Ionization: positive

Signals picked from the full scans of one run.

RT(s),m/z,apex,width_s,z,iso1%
427,352.235,7.8e1,4,-,-
427,505.362,6.0e1,3,-,-
428,275.205,7.2e2,6,1,26
428,293.218,4.9e2,5,1,25
428,710.379,4.5e2,4,-,-
428,711.386,3.6e2,3,-,-
428,351.223,3.3e2,5,-,-
428,195.142,2.0e2,8,-,-
428,713.387,1.8e2,4,1,36
428,364.142,1.6e2,9,1,36
428,383.160,1.0e2,5,-,-
428,266.071,7.2e1,6,-,-
428,385.159,6.8e1,5,-,-
428,195.145,1.9e2,6,-,-
429,149.137,7.8e1,5,-,-
430,497.154,8.3e1,6,-,-
431,497.148,7.2e1,4,-,-
435,527.162,2.6e2,6,1,31
437,141.966,9.6e1,4,-,-
447,141.964,1.1e2,66,-,-
449,147.121,6.1e1,9,-,-
449,165.134,8.8e1,10,-,-
453,295.233,4.8e2,5,1,28
453,714.407,4.7e2,4,-,-
453,715.413,3.6e2,4,1,33
453,277.222,3.0e2,6,-,-
453,195.143,2.9e2,6,1,13
453,353.238,2.7e2,5,-,-
453,717.422,1.8e2,4,1,34
453,307.096,1.0e2,6,-,-
453,507.375,8.4e1,2,-,-
453,366.160,8.2e1,7,-,-
453,213.157,8.1e1,5,-,-
453,387.177,7.3e1,5,-,-
453,177.133,6.6e1,4,-,-
453,683.476,6.2e1,2,-,-
453,149.137,1.1e2,6,-,-
453,385.178,9.7e1,7,-,-
453,266.069,8.3e1,7,-,-
455,366.154,6.4e1,5,-,-
459,179.145,5.5e2,9,1,18
459,161.135,4.2e2,7,1,21
459,482.242,3.9e2,4,1,51
459,598.325,2.6e2,5,-,-
459,599.330,1.9e2,5,1,37
459,238.073,1.1e2,10,-,-
459,197.159,1.9e2,6,-,-
459,485.254,8.6e1,3,1,27
460,269.091,1.2e2,11,1,23
460,180.153,8.6e1,7,1,16
464,279.099,8.6e1,7,-,-
470,113.968,6.0e1,16,-,-
473,549.313,4.0e2,8,1,36
473,567.326,2.0e2,6,1,29
473,638.250,1.1e2,9,-,-
473,531.300,8.3e1,6,1,27
473,568.327,7.5e1,3,-,-
473,257.234,6.1e1,5,-,-
475,301.263,8.7e1,7,-,-
492,141.964,1.1e2,111,-,-
495,158.967,7.8e1,53,-,-
503,113.969,7.5e1,121,-,-
524,158.967,8.1e1,68,-,-
539,418.232,1.4e2,20,-,-
539,105.074,1.2e2,19,-,-
540,409.173,1.2e2,5,-,-
540,474.262,9.9e1,5,-,-
540,267.131,9.0e1,10,-,-
540,121.070,8.3e1,15,1,13
540,387.186,1.0e3,15,1,27
540,466.230,1.4e2,6,-,-
540,389.199,6.6e1,9,-,-
541,404.214,1.5e2,4,-,-
541,474.255,9.3e1,6,-,-
541,790.390,9.1e1,5,-,-
541,432.251,1.8e2,13,-,-
543,404.220,1.3e2,6,-,-
544,432.248,1.8e2,20,-,-
545,474.259,8.2e1,9,-,-
551,466.234,6.8e1,8,-,-
555,105.075,7.0e1,4,-,-
555,404.219,6.3e1,4,-,-
582,141.964,9.9e1,14,1,10
596,141.964,1.1e2,7,-,-
596,415.228,6.0e1,8,1,32
602,158.968,6.6e1,38,-,-
609,730.300,7.3e1,10,-,-
610,346.305,7.8e1,10,-,-
611,367.156,6.1e1,14,-,-
614,390.330,8.3e1,12,-,-
626,520.301,1.0e2,4,-,-
627,261.230,7.9e1,15,-,-
628,694.411,2.2e2,9,-,-
628,497.317,8.0e1,9,-,-
628,353.278,4.0e2,11,1,29
628,730.300,1.5e2,12,1,63
628,335.269,1.0e2,17,-,-
629,699.369,2.0e2,13,1,43
630,695.413,8.6e1,9,-,-
630,731.309,8.3e1,3,-,-
631,367.157,6.9e1,10,-,-
633,476.288,4.0e2,13,1,27
634,694.416,1.2e2,2,-,-
635,518.332,1.2e3,11,1,31
636,694.412,9.4e1,13,-,-
639,141.970,5.9e1,5,-,-
650,476.288,2.0e2,8,-,-
651,277.225,3.3e2,21,1,22
656,141.969,7.8e1,8,-,-
657,333.252,3.3e2,28,1,27
658,487.261,7.2e1,5,-,-
659,505.269,1.0e2,7,-,-
660,141.965,7.6e1,4,-,-
661,334.252,8.8e1,9,-,-
668,580.293,6.6e1,10,-,-
670,579.291,1.8e2,11,-,-
672,523.307,8.3e1,11,-,-
674,522.309,2.7e2,4,-,-
675,505.265,1.0e2,18,1,41
675,537.309,7.7e1,10,-,-
676,527.251,6.1e1,3,-,-
677,487.256,3.0e2,24,1,35
680,335.268,2.0e2,24,1,26
681,478.300,1.3e3,12,1,26
681,469.247,1.3e2,5,1,32
683,452.254,8.8e1,7,-,-
683,507.279,6.0e1,10,-,-
684,522.328,3.2e2,8,-,-
685,520.344,2.9e3,13,1,32
685,579.293,2.0e2,8,1,32
686,452.249,7.4e1,4,-,-
687,580.291,8.1e1,9,-,-
688,261.234,7.7e1,6,-,-
689,537.314,1.9e2,12,1,34
689,560.390,9.5e1,9,-,-
689,261.231,7.2e1,5,-,-
689,497.323,6.0e1,4,1,37
690,353.278,3.5e2,8,1,26
691,546.377,1.2e2,5,1,35
691,469.248,1.1e2,5,-,-
691,532.356,1.0e2,5,1,27
691,337.283,9.7e1,7,-,-
691,538.312,7.5e1,5,-,-
693,579.296,1.1e2,14,-,-
694,546.370,7.3e1,8,-,-
694,597.319,6.9e1,17,-,-
695,532.363,6.4e1,7,-,-
698,522.312,2.2e2,8,-,-
698,537.321,1.2e2,4,-,-
698,523.307,7.5e1,7,-,-
699,279.241,1.2e2,14,-,-
700,337.287,8.1e1,7,-,-
703,489.272,7.9e1,7,-,-
703,537.319,7.0e1,5,-,-
705,337.281,6.7e1,7,-,-
706,496.350,1.1e2,15,1,43
707,433.247,6.3e1,4,-,-
708,337.287,6.1e1,3,-,-
713,528.422,7.0e1,11,-,-
715,440.364,1.2e2,3,1,28
715,484.397,1.3e2,11,-,-
716,445.322,9.8e1,4,-,-
716,423.346,6.8e1,16,-,-
717,445.327,9.6e1,17,-,-
717,366.336,9.6e1,7,-,-
717,424.374,8.5e1,10,-,-
717,357.274,1.4e2,18,-,-
718,335.283,2.6e2,17,-,-
718,401.299,1.9e2,11,-,-
718,380.343,1.2e2,14,-,-
718,379.315,1.1e2,7,-,-
718,396.342,9.9e1,7,1,22
719,440.370,1.3e2,16,-,-
720,579.303,7.9e1,8,-,-
720,141.967,6.6e1,20,-,-
721,454.305,3.2e2,18,1,29
725,496.348,9.7e2,18,1,28
727,424.369,6.1e1,5,-,-
727,410.357,8.7e1,11,-,-
728,523.368,7.4e1,12,1,32
729,335.279,1.5e2,8,-,-
731,380.347,9.2e1,11,-,-
732,379.318,6.9e1,3,-,-
738,497.355,1.5e2,4,-,-
743,141.968,6.3e1,7,-,-
746,522.365,3.4e2,16,1,33
749,523.376,8.1e1,4,-,-
755,141.967,6.7e1,18,-,-
766,429.329,7.4e1,21,-,-
766,509.298,7.1e1,16,1,26
770,141.972,6.6e1,3,-,-
783,337.283,2.6e2,18,1,25
784,435.263,6.0e1,19,-,-
787,417.250,9.7e1,17,-,-
788,435.266,6.5e1,4,-,-
795,505.270,7.4e1,5,-,-
797,337.282,1.9e2,14,-,-
797,505.263,8.6e1,25,1,27
799,465.270,2.4e2,30,1,25
799,311.265,5.5e2,31,1,25
